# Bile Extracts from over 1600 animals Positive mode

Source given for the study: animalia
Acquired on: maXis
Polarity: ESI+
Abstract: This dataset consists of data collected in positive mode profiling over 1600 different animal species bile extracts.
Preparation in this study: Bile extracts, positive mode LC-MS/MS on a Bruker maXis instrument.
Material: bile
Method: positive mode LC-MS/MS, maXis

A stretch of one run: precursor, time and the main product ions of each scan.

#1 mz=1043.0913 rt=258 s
strong (>30%): 462.267 480.280 498.287 516.298 538.281 539.285 1031.594
medium (5-30%): 463.270 464.271 481.278 482.281 499.291 500.288 517.304 520.267 540.279 1032.528 1032.604 1033.552 1033.604
weak (<5%): 337.256 518.302 521.273 533.331 538.152 539.213 541.288 1015.574

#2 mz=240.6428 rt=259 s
strong (>30%): 126.022
medium (5-30%): 95.078 105.070 108.013 109.094 119.059 119.087 127.021 131.082 133.100 142.078 144.093 145.107 147.116 159.112 161.132 173.135 175.148 197.135 199.113 199.145 200.147 201.162 211.148 213.159 214.168 228.179 237.154

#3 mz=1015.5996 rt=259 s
strong (>30%): 462.268 464.280 480.277
medium (5-30%): 337.249 463.270 465.285 481.280 482.287 498.287 499.292 516.298
weak (<5%): 126.019 227.149 319.237 338.254 339.265 340.268 382.201 464.157 466.286 478.255 480.135 481.218 483.286 500.308 517.298 538.288 554.223

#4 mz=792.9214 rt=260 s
strong (>30%): 462.268 463.268 480.275 538.279
medium (5-30%): 125.991 208.052 248.148 295.154 337.258 352.122 354.149 393.169 462.224 464.277 481.279 482.283 498.288 499.276 500.211 502.249 503.262 516.298 518.155 518.207 520.244 539.284 554.230 560.247

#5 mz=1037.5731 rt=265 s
strong (>30%): 464.271 520.262 538.277 539.280
medium (5-30%): 337.247 395.252 413.251 462.268 463.277 465.278 466.260 480.230 480.276 481.280 482.292 483.282 486.267 498.281 499.283 502.262 504.276 505.285 517.307 521.271 522.260 540.279 560.251 965.501

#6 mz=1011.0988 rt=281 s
strong (>30%): 464.281 482.292 500.303 522.287
medium (5-30%): 465.284 466.281 483.297 484.294 501.308 502.305 504.278 523.287 524.286 999.605 1000.611 1001.607
weak (<5%): 397.266 462.266 467.282 480.285 498.284 503.310 504.232 505.278 522.141 523.201 525.285 1002.606

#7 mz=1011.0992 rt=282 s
strong (>30%): 464.280 465.285 482.292 500.302 501.305 522.285
medium (5-30%): 466.280 483.295 484.292 502.305 504.275 523.288 524.290 999.605 1000.604 1001.597
weak (<5%): 339.269 397.277 462.266 465.176 467.290 480.277 498.285 500.173 505.276 516.303 522.133 1002.604

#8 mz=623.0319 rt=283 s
strong (>30%): 477.989 540.006 558.016 623.031
medium (5-30%): 269.935 289.942 331.954 351.960 393.969 413.976 415.972 455.987 457.981 475.996 478.987 541.009
weak (<5%): 274.931 287.947 290.928 291.938 311.948 329.955 333.951 352.944 353.952 373.963 395.965 559.023

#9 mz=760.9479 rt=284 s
strong (>30%): 464.281 465.286 522.285
medium (5-30%): 339.264 397.269 466.283 482.292 483.297 486.262 500.304 501.302 504.278 505.275 523.289 524.282
weak (<5%): 147.999 328.157 340.276 382.201 398.275 464.130 467.282 482.223 484.291 500.221 504.175 506.277 524.209

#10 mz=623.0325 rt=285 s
strong (>30%): 477.989 540.005 558.017 623.031
medium (5-30%): 287.945 289.944 331.955 351.960 393.969 413.976 415.972 455.986 457.985 475.992 478.981 541.007
weak (<5%): 125.991 204.971 245.938 269.935 290.924 292.924 329.954 353.954 373.962 391.974 411.977 559.018

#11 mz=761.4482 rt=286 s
strong (>30%): 464.280 465.284 522.286
medium (5-30%): 397.274 466.288 482.291 486.263 500.300 504.271 505.278 523.287 524.287
weak (<5%): 126.017 148.004 208.064 339.264 340.261 398.270 467.273 482.226 483.294 484.287 487.260 501.307 502.303 506.283 522.150 525.278

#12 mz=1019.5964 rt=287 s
strong (>30%): 464.283 500.304 522.285
medium (5-30%): 465.285 482.291 483.294 501.305 504.277 523.288 524.286 999.599 1000.613
weak (<5%): 339.272 397.258 462.268 463.264 464.167 466.284 480.273 484.285 498.278 500.156 502.305 505.281 517.323 544.229 544.271 1001.601

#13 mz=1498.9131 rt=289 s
strong (>30%): 500.303 999.604 1000.608
medium (5-30%): 464.278 465.277 482.292 483.291 501.307 502.305 1001.613 1002.614
weak (<5%): 466.288 482.091 483.144 484.281 501.218 502.188 502.247 522.265 999.368 1000.389 1000.479 1001.474 1003.553 1003.620 1021.582 1022.569 1023.620

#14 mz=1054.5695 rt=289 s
strong (>30%): 464.281 522.286 523.286
medium (5-30%): 465.280 482.296 483.303 500.294 501.308 502.233 502.293 504.277 518.197 538.206 538.242 539.282 544.259 965.430 965.506 966.453 966.510 967.497 1001.528 1002.512 1019.552 1021.569 1037.555 1038.560 1039.535

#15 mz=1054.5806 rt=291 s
strong (>30%): 464.279 522.286
medium (5-30%): 397.259 465.285 470.376 475.329 482.300 483.291 484.295 500.288 501.310 502.211 502.310 504.276 523.216 523.284 524.286 538.251 540.302 544.244 544.275 555.290 965.501 966.514 1020.548 1037.510 1037.561 1038.553

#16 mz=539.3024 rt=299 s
strong (>30%): 184.074 187.145 189.163 233.151
medium (5-30%): 109.098 119.085 121.101 145.101 147.116 148.003 159.114 161.130 173.134 175.145 177.156 185.075 185.133 201.165 203.181 205.160 219.140 221.162 234.149 235.173 247.163 423.319 520.238 521.291

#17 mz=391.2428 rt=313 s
strong (>30%): 391.244
medium (5-30%): 107.089 109.062 115.956 121.098 129.066 133.081 133.116 137.095 138.068 146.095 149.023 159.117 173.115 178.132 187.114 205.119 225.167 233.122 233.152 271.154 278.190 285.994 295.235 302.033 312.081 354.324 359.006

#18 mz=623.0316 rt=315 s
strong (>30%): 477.990 540.005 558.017 623.033
medium (5-30%): 204.972 289.943 331.953 351.958 353.952 373.964 393.969 413.976 415.973 455.984 457.982 475.991 478.972 541.009
weak (<5%): 125.992 247.929 285.954 287.947 290.932 291.939 329.954 333.956 352.943 395.966

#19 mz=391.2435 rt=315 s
strong (>30%): 342.999 359.028 391.244
medium (5-30%): 107.077 109.067 109.100 119.085 121.099 133.100 135.121 147.112 149.136 161.133 261.192 341.013 344.925 344.976 360.032 365.967
weak (<5%): 120.042 149.101 151.058 179.108 189.123 214.174 277.205 342.943 389.255

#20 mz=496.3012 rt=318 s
strong (>30%): 264.268 324.288
medium (5-30%): 265.271 282.276 325.292
weak (<5%): 97.102 109.104 119.088 121.104 123.122 126.023 135.116 137.088 140.069 143.087 147.116 217.161 255.215 266.263 306.274 324.174 326.294 342.299 436.286 460.955 461.960 478.973 496.296

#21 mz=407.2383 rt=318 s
strong (>30%): 374.263 378.297 405.219 407.238
medium (5-30%): 109.100 119.084 131.090 133.102 147.121 149.113 151.096 157.098 161.128 178.104 185.099 187.145 195.133 201.173 203.183 234.185 253.182 260.240 262.187 322.269 335.281 337.237 375.289 379.313

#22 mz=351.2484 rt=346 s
strong (>30%): 351.247
medium (5-30%): 97.092 109.101 119.084 121.096 131.086 141.039 141.072 142.075 145.094 160.118 175.033 183.081 184.074 187.091 203.153 231.137 279.161 283.203 291.185 294.231 303.143 310.278 336.315 337.321
weak (<5%): 175.147 187.120 224.191

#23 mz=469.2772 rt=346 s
strong (>30%): 104.108 184.075 469.278
medium (5-30%): 125.002 159.028
weak (<5%): 97.008 104.072 105.112 107.088 109.106 133.096 140.066 156.065 157.097 160.031 175.149 185.082 215.121 215.175 243.211 298.274 308.204 326.281 344.965 345.974 415.323 418.992 419.981

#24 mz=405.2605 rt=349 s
strong (>30%): 405.260
medium (5-30%): 107.084 123.118 184.069 200.956 219.150 359.014 403.206 403.265 403.349
weak (<5%): 121.051 131.083 162.047 189.077 189.096 189.167 195.054 207.100 214.126 241.180

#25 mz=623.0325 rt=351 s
strong (>30%): 477.990 540.005 558.016 623.032
medium (5-30%): 287.942 289.942 290.925 291.940 331.951 351.958 352.943 353.952 373.968 393.972 395.972 413.974 415.970 455.987 457.983 475.989 541.011
weak (<5%): 204.976 269.940 311.946 329.956 411.985 496.006 559.024

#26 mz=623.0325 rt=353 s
strong (>30%): 477.988 540.004 558.016 623.031
medium (5-30%): 269.937 287.948 289.947 290.920 331.955 333.956 351.958 393.969 395.968 413.972 415.974 455.982 457.990 475.997 541.007 559.019
weak (<5%): 245.941 247.928 274.941 352.944 391.973 414.977 478.984 539.878

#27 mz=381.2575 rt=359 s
strong (>30%): 381.259
medium (5-30%): 109.067 209.110 279.154 335.182 379.176 379.248
weak (<5%): 95.083 99.103 133.066 134.999 153.065 153.132 176.996 199.153 208.967 211.084 217.148 222.120 224.978 250.929 253.974 275.071 278.158 305.213 335.151 336.180 353.187

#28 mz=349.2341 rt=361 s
strong (>30%): 159.080 175.038
medium (5-30%): 131.045 159.031 160.083 161.024 203.070 221.080 349.231
weak (<5%): 111.084 129.073 131.081 143.089 149.097 162.026 169.106 173.102 176.030 176.048 183.116 184.066 185.096 187.149 199.111 207.134 219.072 262.102 347.216

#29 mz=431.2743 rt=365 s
strong (>30%): 431.278
medium (5-30%): 121.100 137.066 139.002 149.022 161.114 184.073 189.165 240.099 335.199 344.976 415.012 418.949 419.002 420.008 429.268 429.298
weak (<5%): 104.097 145.041 161.078 161.136 177.165 204.053 211.058 215.182 296.065 355.103 429.358

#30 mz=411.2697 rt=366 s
strong (>30%): 411.270
medium (5-30%): 104.110 121.069 213.160 223.089 239.175 281.026 314.272 341.206 361.216 393.237 409.304 409.340
weak (<5%): 100.082 106.062 125.005 140.046 149.145 172.993 184.056 193.103 281.143 283.127 309.165 315.266 335.181 359.254 379.186

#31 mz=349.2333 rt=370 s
strong (>30%): 349.232
medium (5-30%): 188.106 195.102 221.079 329.233
weak (<5%): 117.068 119.053 125.063 133.102 135.117 137.100 159.114 171.035 173.133 175.040 177.090 177.134 201.131 203.072 203.145 205.120 221.054 235.132 280.230 320.315 330.251 347.219 347.254

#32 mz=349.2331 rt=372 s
strong (>30%): 349.234
medium (5-30%): 129.067 135.112 149.021 159.085 195.100 203.132 221.085 249.163 347.220
weak (<5%): 113.068 120.092 133.072 134.056 147.071 147.087 155.086 159.127 164.967 167.037 179.149 197.138 216.057 225.974 231.147 299.183 304.312 319.241

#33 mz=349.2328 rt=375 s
strong (>30%): 349.231
weak (<5%): 95.085 107.090 134.102 149.018 153.125 158.981 163.113 173.126 177.135 180.129 188.100 195.101 235.130 253.200 257.152 261.083 265.144 290.280 291.100 313.218 318.167 331.230 334.931 347.140

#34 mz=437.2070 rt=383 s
strong (>30%): 297.062 315.076 353.124 409.187
medium (5-30%): 149.023 184.068 195.012 241.002 259.014 261.041 265.067 271.084 279.047 283.085 298.068 315.003 316.080 354.134 371.007 371.136 389.010 404.284 410.177 418.999 419.983 420.987 427.068 427.192

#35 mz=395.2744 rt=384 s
strong (>30%): 395.272
medium (5-30%): 105.074 149.028 184.077 278.282 297.058
weak (<5%): 119.087 121.057 136.081 139.076 153.043 156.994 159.113 163.110 166.025 177.163 178.164 178.197 185.130 186.068 206.159 271.090 295.178 297.037 312.996 362.266 393.181 393.217

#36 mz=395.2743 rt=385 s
strong (>30%): 395.276
medium (5-30%): 149.026 184.071
weak (<5%): 105.069 121.099 132.042 145.099 150.019 150.057 177.988 193.117 194.148 199.152 202.971 204.969 215.166 264.256 284.996 327.233 347.225 392.247 393.221 393.265

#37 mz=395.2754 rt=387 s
strong (>30%): 395.276
medium (5-30%): 184.073
weak (<5%): 99.040 117.072 124.084 124.999 125.085 128.146 137.096 151.113 156.955 159.119 170.103 172.957 173.136 195.103 209.104 220.175 227.030 228.050 229.087 262.190 271.092 284.009 301.132 365.289 379.262 393.254

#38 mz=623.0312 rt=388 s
strong (>30%): 477.988 540.007 623.031
medium (5-30%): 184.072 269.935 287.948 289.942 290.926 291.936 301.141 329.957 331.948 347.214 351.958 353.958 393.969 395.967 413.974 415.972 416.959 455.988 457.973 475.993 541.001 558.019 559.024
weak (<5%): 285.953 373.960

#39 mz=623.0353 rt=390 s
strong (>30%): 477.984 540.004 558.016 623.034
medium (5-30%): 289.942 301.137 331.954 333.949 347.217 349.965 351.960 353.952 393.968 413.978 415.973 455.988 457.977 475.996 476.997 541.006 559.014
weak (<5%): 184.077 267.943 291.937 371.962 373.947 395.964 478.991

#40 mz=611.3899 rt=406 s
strong (>30%): 301.139 333.237
medium (5-30%): 302.142 334.242
weak (<5%): 184.077 335.244 609.000 609.387

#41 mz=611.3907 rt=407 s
strong (>30%): 301.139 333.237
medium (5-30%): 302.140 334.241
weak (<5%): 333.125 335.243 609.484

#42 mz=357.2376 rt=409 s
strong (>30%): 357.237
medium (5-30%): 95.089 111.119 123.023 129.072 146.100 149.137 163.146 175.111 187.128 194.120 197.091 213.162 251.088 267.198 298.248 325.088 342.985 355.214 355.275
weak (<5%): 120.082

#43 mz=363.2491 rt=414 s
strong (>30%): 363.249
medium (5-30%): 109.108 131.085 163.011 180.149 187.154 209.112 361.244 361.277
weak (<5%): 120.091 121.093 133.061 159.069 161.099 178.150 184.070 186.079 245.063 273.233 346.212 361.189

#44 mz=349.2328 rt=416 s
strong (>30%): 349.229
medium (5-30%): 103.059 105.064 107.077 109.099 117.071 128.065 145.101 155.080 157.098 175.150 183.101 187.150 197.129 237.105 261.151 303.192 347.213 347.354
weak (<5%): 159.089 201.116 241.100 245.231 317.178

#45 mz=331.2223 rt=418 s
strong (>30%): 331.218
medium (5-30%): 95.089 98.108 105.058 109.084 117.073 119.095 121.101 123.084 131.085 133.105 143.088 148.084 149.020 149.125 157.098 158.101 164.159 191.146 203.180 225.039 329.189

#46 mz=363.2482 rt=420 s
strong (>30%): 363.246
medium (5-30%): 209.113 361.211 361.247 361.276
weak (<5%): 128.063 141.089 179.172 196.129 210.110 251.047 299.098 335.193

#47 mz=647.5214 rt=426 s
strong (>30%): 335.253
medium (5-30%): 331.223 332.226 336.257
weak (<5%): 333.229 337.262

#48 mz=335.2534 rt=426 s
strong (>30%): 335.249
medium (5-30%): 95.112 107.047 107.088 109.097 133.105 138.989 175.040 189.152 223.164 245.141 276.105 290.261 302.231 319.155 328.113 333.232

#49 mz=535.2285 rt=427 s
strong (>30%): 535.228
medium (5-30%): 203.070 331.151 479.168
weak (<5%): 147.083 147.996 158.118 172.132 185.055 203.007 204.065 205.065 226.254 245.075 245.233 275.094 313.137 332.154 355.185 380.349 405.097 419.005 447.135 448.152 480.176 481.180 493.060 533.342

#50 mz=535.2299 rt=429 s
strong (>30%): 535.230
medium (5-30%): 172.130 203.071 331.154 355.185 405.092 479.166
weak (<5%): 95.081 137.043 170.999 173.139 184.074 186.151 195.011 203.023 203.039 226.246 275.091 299.122 314.124 333.242 356.196 380.344 380.379 406.104 408.079 448.154 480.169

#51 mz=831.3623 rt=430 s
strong (>30%): 365.264 489.082 491.079
medium (5-30%): 184.074 245.013 299.125 366.268 490.088 492.081 493.076
weak (<5%): 149.023 185.078 203.068 245.077 247.011 277.138 300.124 367.261 373.206 489.994 490.968 494.078
